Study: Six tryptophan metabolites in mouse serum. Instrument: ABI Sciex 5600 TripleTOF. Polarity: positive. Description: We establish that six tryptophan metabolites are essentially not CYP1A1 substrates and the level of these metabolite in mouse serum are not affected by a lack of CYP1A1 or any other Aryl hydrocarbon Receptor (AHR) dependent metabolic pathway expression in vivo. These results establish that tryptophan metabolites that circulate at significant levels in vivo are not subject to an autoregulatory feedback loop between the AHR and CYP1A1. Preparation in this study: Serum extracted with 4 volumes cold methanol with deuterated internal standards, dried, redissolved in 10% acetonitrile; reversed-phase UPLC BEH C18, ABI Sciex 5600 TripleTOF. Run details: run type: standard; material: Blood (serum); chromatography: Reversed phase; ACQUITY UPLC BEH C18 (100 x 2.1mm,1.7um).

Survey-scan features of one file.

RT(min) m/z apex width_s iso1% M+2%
15.80 874.5796 1.4e3 31 - -
15.84 747.5931 4.0e3 18 - -
15.84 775.5512 3.3e3 18 72 -
15.84 799.6031 3.3e3 18 - -
15.84 408.7569 2.2e3 13 - -
15.84 793.0632 1.7e3 21 - -
15.84 423.2581 1.2e3 16 - -
15.89 742.5765 3.2e3 18 - -
15.89 816.0588 3.1e3 26 - -
15.89 810.0870 2.9e3 16 - -
15.89 827.0602 2.9e3 65 - -
15.89 801.5651 2.2e3 18 - -
15.89 796.0776 1.8e3 21 69 -
15.89 820.6255 1.8e3 23 - -
15.93 747.5773 3.3e3 13 - -
15.93 809.6439 2.9e3 16 - -
15.93 827.0697 2.6e3 10 98 -
15.93 423.2656 2.5e3 23 - -
15.93 759.6475 1.2e3 26 - -
15.97 825.5515 2.9e3 49 - -
15.97 843.4549 2.4e3 10 - -
15.97 809.0291 2.1e3 39 - -
15.97 434.2691 1.6e3 31 - -
15.97 411.7685 1.2e3 47 - -
16.02 808.5831 1.0e5 225 50 -
16.02 792.5582 3.5e3 39 - -
16.02 828.0639 2.2e3 44 - -
16.02 797.6245 1.8e3 26 - -
16.02 319.1603 1.8e3 31 - -
16.02 391.2844 1.6e3 16 - -
16.02 824.6137 1.6e3 21 - -
16.02 721.5900 1.5e3 31 - -
16.02 854.6260 1.3e3 28 - -
16.02 837.0488 1.2e3 21 - -
16.06 820.6080 5.7e3 16 - -
16.06 742.5672 4.2e3 23 - -
16.06 770.5923 4.0e3 18 - -
16.06 920.2104 3.4e3 70 - -
16.06 867.6395 2.8e3 13 - -
16.06 831.5668 2.7e3 28 - -
16.06 822.6305 2.1e3 26 - -
16.06 888.5290 2.0e3 26 - -
16.06 817.5708 2.0e3 23 - -
16.06 361.1663 1.6e3 31 - -
16.06 872.5604 1.5e3 18 - -
16.06 790.5706 1.5e3 18 - -
16.10 808.0119 4.0e3 28 - -
16.10 801.5512 3.2e3 28 113 -
16.10 758.1587 2.1e3 26 69 -
16.10 852.5893 1.4e3 21 - -
16.10 752.5689 1.4e3 18 - -
16.10 892.8695 1.3e3 23 - -
16.15 784.1067 5.3e3 21 63 -
16.15 746.5681 2.4e3 26 - -
16.15 479.3394 1.8e3 18 - -
16.15 826.5925 1.6e3 13 - -
16.19 785.6541 5.1e3 10 - -
16.19 759.5672 3.5e3 41 - -
16.19 840.5655 2.7e3 18 - -
16.19 764.6064 2.7e3 8 - -
16.19 788.5473 1.9e3 39 - -
16.19 421.2619 1.4e3 16 - -
16.19 860.5493 1.4e3 18 - -
16.19 850.5735 1.4e3 10 - -
16.19 794.5660 1.4e3 39 - -
16.19 795.5662 1.3e3 16 - -
16.19 864.5042 1.3e3 8 - -
16.19 771.6026 1.3e3 8 - -
16.23 400.2713 1.5e3 44 - -
16.23 791.6213 1.4e3 52 - -
16.23 423.7671 1.4e3 44 - -
16.23 906.5743 1.3e3 10 - -
16.27 811.6639 1.1e4 65 - -
16.27 745.5915 6.5e3 140 - -
16.27 792.5710 3.4e3 31 - -
16.27 796.7530 2.6e3 18 72 -
16.27 779.5832 2.4e3 21 - -
16.27 774.6048 2.4e3 18 - -
16.27 803.5498 1.9e3 28 52 -
16.27 871.8741 1.9e3 31 - -
16.27 863.5171 1.7e3 16 - -
16.27 842.9738 1.6e3 41 - -
16.27 848.5489 1.4e3 34 - -
16.27 577.5204 1.4e3 34 - -
16.27 817.0641 1.2e3 26 - -
16.32 814.5656 3.8e3 18 - -
16.32 810.6717 2.1e3 21 - -
16.32 826.0621 1.4e3 39 - -
16.32 804.5685 1.3e3 16 - -
16.32 814.6303 1.2e3 18 - -
16.36 808.0789 2.3e3 28 - -
16.36 413.2771 2.0e3 52 - -
16.36 801.5863 1.7e3 10 - -
16.40 894.9871 2.9e3 21 - -
16.40 758.1746 2.0e3 36 - -
16.40 786.0885 1.9e3 18 - -
16.40 790.5504 1.6e3 16 - -
16.40 793.0654 1.4e3 28 - -
16.45 896.0533 3.6e3 10 - -
16.45 479.3339 3.0e3 13 - -
16.45 843.4607 2.9e3 28 - -
16.45 860.6094 1.9e3 21 - -
16.45 800.5470 1.9e3 36 - -
16.45 803.0591 1.9e3 18 - -
16.45 838.5592 1.9e3 21 - -
16.45 814.0579 1.8e3 21 - -
16.45 756.5472 1.7e3 18 - -
16.45 815.0687 1.7e3 23 - -
16.45 842.5817 1.3e3 26 - -
16.45 577.5117 1.2e3 23 - -
16.49 809.0775 2.8e3 39 - -
16.49 808.0438 2.6e3 21 - -
16.49 796.0764 1.9e3 28 - -
16.49 745.5647 1.8e3 18 - -
16.49 782.0749 1.5e3 28 - -
16.49 774.5491 1.5e3 16 - -
16.53 744.5512 2.8e3 26 - -
16.53 760.6898 2.4e3 26 - -
16.53 868.7011 1.6e3 28 - -
16.53 434.2640 1.6e3 57 - -
16.58 785.1063 2.8e3 13 - -
16.58 876.5759 2.1e3 31 - -
16.58 780.5705 1.8e3 28 - -
16.58 829.5765 1.4e3 23 - -
16.62 767.5766 3.6e3 106 - -
16.62 784.1198 2.6e3 21 - -
16.62 810.0823 2.3e3 39 - -
16.62 822.5992 1.9e3 57 - -
16.62 759.6302 1.8e3 28 - -
16.62 757.5594 1.7e3 26 - -
16.62 771.5741 1.6e3 23 - -
16.66 339.1817 3.2e3 26 - -
16.66 808.0237 3.0e3 13 - -
16.66 797.6266 2.8e3 21 - -
16.66 802.5930 1.9e3 39 - -
16.66 771.6122 1.9e3 34 - -
16.66 871.8753 1.7e3 21 - -
16.66 747.5821 1.7e3 16 - -
16.66 804.5453 1.3e3 18 - -
16.71 478.3289 5.0e3 171 37 -
16.71 778.5734 3.8e3 150 - -
16.71 814.5531 3.3e3 73 - -
16.71 813.5533 2.6e3 88 - -
16.71 793.5762 2.5e3 18 - -
16.71 751.5378 2.3e3 13 - -
16.71 788.5375 2.0e3 18 - -
16.71 837.5455 1.8e3 13 - -
16.75 774.5961 3.5e3 73 - -
16.75 408.7579 1.9e3 18 - -
16.75 803.6034 1.6e3 54 - -
16.75 840.5769 1.4e3 21 - -
16.75 800.6023 1.4e3 67 - -
16.79 796.6191 2.7e3 41 - -
16.79 759.6425 2.6e3 8 - -
16.79 764.5963 2.6e3 70 43 -
16.79 802.5525 2.0e3 57 - -
16.79 825.5641 1.9e3 41 - -
16.79 531.3843 1.4e3 16 - -
16.79 355.2822 1.4e3 13 - -
16.79 759.1751 1.4e3 21 - -
16.84 443.3347 6.1e3 21 - -
16.84 399.3078 4.8e3 18 23 -
16.84 785.6497 3.7e3 44 - -
16.84 785.0789 3.4e3 18 - -
16.84 795.5740 2.9e3 31 - -
16.84 784.0834 2.5e3 21 - -
16.84 793.7150 2.0e3 39 - -
16.84 466.4086 1.9e3 8 - -
16.84 438.3769 1.6e3 21 - -
16.84 816.5749 1.5e3 23 - -
16.84 824.5681 1.2e3 16 - -
16.92 744.5875 1.1e4 168 - -
16.92 766.5728 6.7e3 127 - -
16.92 487.3607 3.0e3 18 - -
16.92 815.5636 2.9e3 10 61 -
16.92 827.5637 2.7e3 26 - -
16.92 822.6250 2.3e3 31 - -
16.92 792.5541 2.3e3 23 - -
16.92 808.0703 2.1e3 70 - -
16.92 834.6723 2.1e3 23 - -
16.92 482.4049 2.0e3 21 - -
16.92 805.5584 1.5e3 16 69 -
16.92 862.6268 1.5e3 26 - -
16.92 422.3835 1.3e3 16 - -
16.97 782.5663 2.1e4 233 - -
16.97 797.5889 5.9e3 122 - -
16.97 838.6324 2.5e3 18 - -
16.97 748.5879 2.2e3 36 - -
16.97 444.3370 1.8e3 18 - -
16.97 820.8746 1.6e3 18 - -
16.97 796.0730 1.5e3 13 - -
16.97 766.5324 1.4e3 16 - -
17.01 747.6040 3.5e3 36 37 -
17.01 820.6178 2.9e3 31 - -
17.01 756.5508 2.3e3 34 - -
17.01 774.5390 1.9e3 36 - -
17.01 803.5532 1.8e3 13 - -
17.01 801.0484 1.7e3 13 - -
17.01 775.5935 1.6e3 23 - -
17.01 826.0588 1.4e3 13 - -
